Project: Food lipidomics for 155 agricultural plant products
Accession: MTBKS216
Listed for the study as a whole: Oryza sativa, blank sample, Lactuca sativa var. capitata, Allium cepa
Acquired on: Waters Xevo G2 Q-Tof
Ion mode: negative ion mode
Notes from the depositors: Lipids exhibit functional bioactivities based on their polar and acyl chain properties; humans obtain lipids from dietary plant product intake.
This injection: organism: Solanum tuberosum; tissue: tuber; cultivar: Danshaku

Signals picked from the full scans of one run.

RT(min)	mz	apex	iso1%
0.38	195.811	4.5e2	-
0.38	187.863	4.4e2	-
0.38	109.040	4.1e2	-
0.39	214.878	2.8e2	-
0.39	329.231	2.4e2	-
0.39	125.872	2.1e2	-
0.39	182.959	1.7e2	-
0.39	212.941	9.8e1	-
0.39	143.866	1.4e2	-
0.40	324.715	1.6e2	-
0.40	102.948	3.6e2	-
0.40	159.882	2.2e2	-
0.41	182.921	4.9e2	-
0.41	146.939	4.7e2	-
0.41	207.921	1.7e2	-
0.41	134.985	3.3e2	-
0.41	170.870	2.1e2	-
0.41	322.715	3.7e2	-
0.41	136.862	3.7e2	-
0.41	214.882	2.3e2	-
0.42	327.217	2.6e2	-
0.42	106.039	1.7e2	-
0.43	324.712	2.1e2	-
0.43	206.970	4.0e2	-
0.43	168.886	4.0e2	-
0.43	141.869	2.7e2	-
0.43	252.998	1.7e2	-
0.43	276.741	1.5e2	-
0.43	149.910	1.4e2	-
0.43	122.893	1.2e2	-
0.44	243.899	3.8e2	-
0.44	341.054	2.3e2	-
0.45	144.880	1.7e2	-
0.45	189.857	5.0e2	-
0.45	141.867	2.1e2	-
0.46	143.864	2.6e2	-
0.46	206.974	2.7e2	-
0.46	160.840	2.8e2	-
0.47	162.843	3.0e2	-
0.47	178.973	2.3e2	-
0.47	322.700	2.1e2	-
0.47	151.045	9.7e1	-
0.48	148.051	2.3e2	-
0.49	195.813	3.4e2	-
0.49	199.799	2.6e2	-
0.49	263.889	3.2e2	-
0.49	157.047	9.8e1	-
0.50	259.817	1.5e2	-
0.50	295.042	2.4e2	-
0.50	106.039	2.3e2	-
0.50	261.892	1.8e2	-
0.50	309.205	1.6e2	-
0.50	146.938	1.4e2	-
0.51	162.839	3.5e2	-
0.51	322.716	3.4e2	-
0.51	189.859	3.0e2	-
0.51	210.953	3.4e2	-
0.51	255.824	2.9e2	-
0.51	125.874	1.3e2	-
0.51	327.214	2.2e2	-
0.52	263.895	2.5e2	-
0.52	299.869	1.6e2	-
0.52	320.713	4.2e2	-
0.52	143.867	1.2e2	-
0.53	255.820	2.6e2	-
0.53	303.938	2.1e2	-
0.53	195.806	3.2e2	-
0.53	324.714	1.5e2	-
0.54	322.720	3.9e2	-
0.54	142.881	3.5e2	-
0.54	141.870	1.3e2	-
0.54	148.051	1.2e2	-
0.54	195.904	2.7e2	-
0.54	309.208	2.0e2	-
0.54	255.826	4.9e2	-
0.54	178.976	2.8e2	-
0.54	341.049	1.2e2	-
0.55	199.807	2.9e2	-
0.55	134.864	1.8e2	-
0.55	330.234	1.4e2	-
0.55	100.931	4.3e2	-
0.55	141.868	1.9e2	-
0.56	136.055	2.2e2	-
0.56	222.843	2.1e2	-
0.56	162.843	1.9e2	-
0.56	341.915	1.2e2	-
0.57	210.949	3.8e2	-
0.57	299.198	2.9e2	-
0.57	168.888	2.0e2	-
0.57	127.869	2.0e2	-
0.58	206.973	2.7e2	-
0.58	295.042	1.9e2	-
0.58	144.879	2.5e2	-
0.58	299.858	1.0e2	-
0.59	320.711	2.1e2	-
0.59	318.718	1.8e2	-
0.59	223.842	1.7e2	-
0.59	130.040	1.4e2	-
0.59	195.815	2.6e2	-
0.59	137.011	2.0e2	-
0.60	199.802	2.1e2	-
0.60	322.715	4.8e2	-
0.60	187.861	3.0e2	-
0.60	160.841	2.6e2	-
0.60	107.026	1.1e2	-
0.61	168.883	2.1e2	-
0.61	141.865	1.8e2	-
0.61	329.227	4.4e2	-
0.61	100.933	2.0e2	-
0.61	330.243	1.4e2	-
0.62	339.918	1.4e2	-
0.62	305.940	1.4e2	-
0.62	121.041	1.2e2	-
0.63	162.835	3.7e2	-
0.63	160.846	1.0e2	-
0.64	182.835	1.8e2	-
0.64	197.807	3.9e2	-
0.64	141.868	2.4e2	-
0.64	184.950	2.2e2	-
0.64	137.006	3.3e2	-
0.64	143.862	1.4e2	-
0.65	322.712	3.5e2	-
0.65	134.036	1.8e2	-
0.65	161.847	1.1e2	-
0.65	197.803	4.4e2	-
0.65	106.040	1.4e2	-
0.65	259.813	1.2e2	-
0.66	144.882	3.7e2	-
0.66	295.044	2.5e2	-
0.66	125.870	1.9e2	-
0.67	109.039	4.0e2	-
0.67	322.718	4.3e2	-
0.68	255.822	3.3e2	-
0.68	297.866	2.0e2	-
0.68	162.835	1.4e2	-
0.69	199.800	4.3e2	-
0.69	100.935	3.2e2	-
0.69	339.917	1.5e2	-
0.69	127.870	2.1e2	-
0.69	339.914	1.2e2	-
0.70	109.042	4.3e2	-
0.70	252.994	2.6e2	-
0.70	160.842	2.5e2	-
0.70	141.869	2.2e2	-
0.71	255.827	3.2e2	-
0.71	162.842	2.6e2	-
0.71	134.038	1.4e2	-
0.71	137.009	2.6e2	-
0.71	184.952	1.5e2	-
0.71	299.003	1.2e2	-
0.72	178.977	3.7e2	-
0.73	182.837	2.0e2	-
0.73	148.054	1.8e2	-
0.73	189.856	1.6e2	-
0.73	130.040	1.1e2	-
0.74	187.858	3.8e2	-
0.74	255.817	2.3e2	-
0.74	132.866	1.6e2	-
0.74	143.869	1.4e2	-
0.74	297.872	1.3e2	-
0.74	206.970	2.2e2	-
0.75	142.882	1.6e2	-
0.75	324.715	3.4e2	-
0.75	257.818	3.3e2	-
0.75	144.879	2.6e2	-
0.75	106.039	1.6e2	-
0.75	311.224	2.7e2	-
0.75	259.817	1.9e2	-
0.75	121.040	1.7e2	-
0.75	134.035	9.8e1	-
0.76	100.932	2.9e2	-
0.76	107.023	2.0e2	-
0.76	123.060	2.3e2	-
0.76	261.891	2.0e2	-
0.77	322.712	4.6e2	-
0.77	168.884	1.3e2	-
0.78	293.176	1.2e2	-
0.78	146.964	1.6e2	-
0.79	252.994	1.0e2	-
0.79	162.839	3.4e2	-
0.79	210.949	3.4e2	-
0.79	148.052	1.0e2	-
0.80	255.824	4.4e2	-
0.80	187.861	3.0e2	-
0.80	132.866	2.1e2	-
0.80	318.722	1.4e2	-
0.80	141.872	1.3e2	-
0.81	144.878	1.9e2	-
0.81	158.974	9.9e1	-
0.82	309.209	3.2e2	-
0.82	121.038	2.1e2	-
0.82	220.843	1.5e2	-
0.82	146.936	1.1e2	-
0.83	106.041	1.3e2	-
0.83	178.975	4.9e2	-
0.83	199.808	3.1e2	-
0.83	295.044	2.3e2	-
0.83	119.024	1.3e2	-
0.83	182.838	1.0e2	-
0.83	257.821	3.2e2	-
0.83	210.950	3.0e2	-
0.83	324.715	2.2e2	-
0.83	162.841	2.1e2	-
0.84	320.715	3.4e2	-
0.85	109.039	3.6e2	-
0.85	130.037	1.3e2	-
0.85	318.716	2.0e2	-
0.85	134.867	1.9e2	-
0.85	136.054	1.3e2	-
0.85	320.720	3.1e2	-
0.85	295.040	1.7e2	-
0.85	206.971	1.4e2	-
0.86	263.892	3.6e2	-
0.86	100.932	3.0e2	-
0.86	341.051	2.7e2	-
0.87	263.885	1.7e2	-
0.87	312.228	1.4e2	-
0.87	144.879	2.1e2	-
0.88	170.886	2.6e2	-
0.88	299.875	1.2e2	-
0.89	109.041	4.7e2	-
0.89	339.925	1.3e2	-
0.89	194.910	1.7e2	-
0.90	160.838	4.7e2	-
0.90	243.901	2.7e2	-
0.90	195.809	4.2e2	-
0.90	257.819	3.4e2	-
0.90	162.839	2.7e2	-
0.90	206.972	2.3e2	-
0.90	303.936	1.8e2	-
0.91	141.870	2.8e2	-
0.91	320.724	4.0e2	-
0.91	106.041	1.9e2	-
0.91	125.871	1.6e2	-
0.92	102.951	1.2e2	-
0.92	341.909	2.0e2	-
0.93	123.054	2.1e2	-
0.93	164.835	1.9e2	-
0.93	134.871	1.2e2	-
0.94	187.861	2.9e2	-
0.94	217.852	1.3e2	-
0.94	253.002	2.0e2	-
0.94	134.861	1.5e2	-
0.95	121.041	1.9e2	-
0.95	210.951	4.0e2	-
0.96	162.841	3.2e2	-
0.96	141.867	2.4e2	-
0.96	265.147	2.3e2	-
0.96	168.884	2.3e2	-
0.96	132.867	1.9e2	-
0.97	320.718	3.3e2	-
0.98	158.978	1.2e2	-
0.98	100.933	4.4e2	-
0.98	199.808	3.0e2	-
0.98	160.845	2.7e2	-
0.98	144.882	2.1e2	-
0.98	142.887	1.6e2	-
0.98	162.843	2.4e2	-
0.99	210.947	3.5e2	-
1.00	320.713	2.6e2	-
1.00	132.867	1.3e2	-
1.00	261.887	2.2e2	-
1.00	142.884	1.7e2	-
1.01	160.840	3.0e2	-
1.01	107.025	3.1e2	-
1.01	341.046	1.2e2	-
1.02	178.977	1.9e2	-
1.03	261.896	2.4e2	-
1.03	170.885	1.6e2	-
1.03	324.713	4.2e2	-
1.03	305.936	1.6e2	-
1.04	199.805	3.7e2	-
1.04	134.863	2.5e2	-
1.04	255.824	2.4e2	-
1.04	223.839	2.0e2	-
1.05	162.842	2.8e2	-
1.05	339.918	1.3e2	-
1.06	109.040	3.9e2	-
1.06	136.051	1.2e2	-
1.06	322.712	3.6e2	-
1.06	134.038	1.8e2	-
1.07	303.937	4.3e2	-
1.07	210.951	4.0e2	-
1.07	107.027	2.7e2	-
1.07	143.035	2.3e2	-
1.07	142.883	2.3e2	-
1.07	130.041	1.8e2	-
1.09	100.932	3.3e2	-
1.09	206.975	3.1e2	-
1.09	187.856	2.7e2	-
1.09	136.862	1.0e2	-
1.09	178.970	4.0e2	-
1.09	102.949	1.5e2	-
1.10	341.916	2.2e2	-
1.10	189.855	1.9e2	-
1.10	164.835	1.1e2	-
1.10	322.720	2.6e2	-
1.10	255.826	1.6e2	-
1.10	297.869	2.0e2	-
1.11	144.881	2.3e2	-
1.11	318.717	1.8e2	-
1.11	134.868	1.7e2	-
1.11	146.933	1.2e2	-
1.12	257.819	4.6e2	-
1.12	134.863	2.2e2	-
1.13	263.886	3.1e2	-
1.14	259.813	2.0e2	-
1.14	255.818	3.6e2	-
1.14	324.714	1.6e2	-
1.15	123.053	2.0e2	-
1.15	303.942	1.7e2	-
1.15	322.713	4.0e2	-
1.17	134.035	3.9e2	-
1.17	322.718	2.9e2	-
1.17	257.816	2.4e2	-
1.17	324.718	2.6e2	-
1.17	121.040	2.2e2	-
1.17	214.886	1.8e2	-
1.18	293.211	4.6e2	-
1.18	106.039	2.7e2	-
1.18	141.865	1.3e2	-
1.18	200.855	1.2e2	-
1.19	144.880	2.3e2	-
1.19	158.971	2.0e2	-
1.19	100.934	4.5e2	-
1.20	110.023	1.1e2	-
1.20	119.023	2.2e2	-
1.20	189.859	3.8e2	-
1.20	263.891	2.2e2	-
1.21	160.842	2.7e2	-
1.21	121.044	1.1e2	-
1.21	210.953	2.6e2	-
1.21	132.870	2.3e2	-
1.21	318.716	1.8e2	-
1.22	142.881	2.8e2	-
1.22	144.881	2.6e2	-
1.22	102.949	1.1e2	-
1.23	107.026	3.0e2	-
1.24	210.949	4.0e2	-
1.24	341.048	1.7e2	-
1.24	195.813	4.6e2	-
1.24	162.840	3.7e2	-
1.25	199.806	2.7e2	-
1.25	141.866	2.3e2	-
1.25	162.835	2.5e2	-
1.27	311.161	2.2e2	-
1.27	137.011	1.2e2	-
1.27	144.921	1.1e2	-
1.27	109.044	2.9e2	-
1.28	187.863	3.5e2	-
1.28	106.042	1.5e2	-
1.28	134.864	1.2e2	-
1.29	210.951	3.6e2	-
1.30	341.048	2.7e2	-
1.30	341.914	1.3e2	-
1.31	158.976	2.2e2	-
1.32	136.863	1.7e2	-
1.32	100.933	4.8e2	-
1.32	318.710	1.9e2	-
1.32	252.995	1.8e2	-
1.32	164.838	1.5e2	-
1.32	255.821	3.7e2	-
1.32	562.313	1.6e2	-
1.33	127.868	1.5e2	-
1.33	182.956	1.3e2	-
1.33	142.039	1.5e2	-
1.34	178.975	2.1e2	-
1.34	102.946	2.6e2	-
1.34	199.802	2.0e2	-
1.35	197.807	4.7e2	-
1.35	144.881	2.1e2	-
1.36	146.936	1.9e2	-
1.36	125.870	1.2e2	-
1.37	137.011	1.6e2	-
1.38	303.940	2.6e2	-
1.38	297.869	2.1e2	-
1.38	134.868	1.3e2	-
1.39	474.256	1.2e2	-
1.40	141.868	1.5e2	-
1.40	195.811	4.8e2	-
1.40	301.860	1.2e2	-
1.40	293.211	1.0e2	-
1.40	160.843	3.3e2	-
1.40	243.899	2.9e2	-
1.40	318.717	1.0e2	-
1.41	263.894	4.6e2	-
1.41	142.879	1.7e2	-
1.41	295.049	1.3e2	-
1.42	322.718	4.9e2	-
1.42	320.715	3.4e2	-
1.42	123.055	2.0e2	-
1.42	199.806	1.8e2	-
1.42	116.026	1.4e2	-
1.42	144.881	1.9e2	-
1.42	144.922	1.1e2	-
1.43	189.860	1.9e2	-
1.43	125.875	1.3e2	-
1.44	168.887	3.0e2	-
1.44	255.824	3.8e2	-
1.44	141.867	2.2e2	-
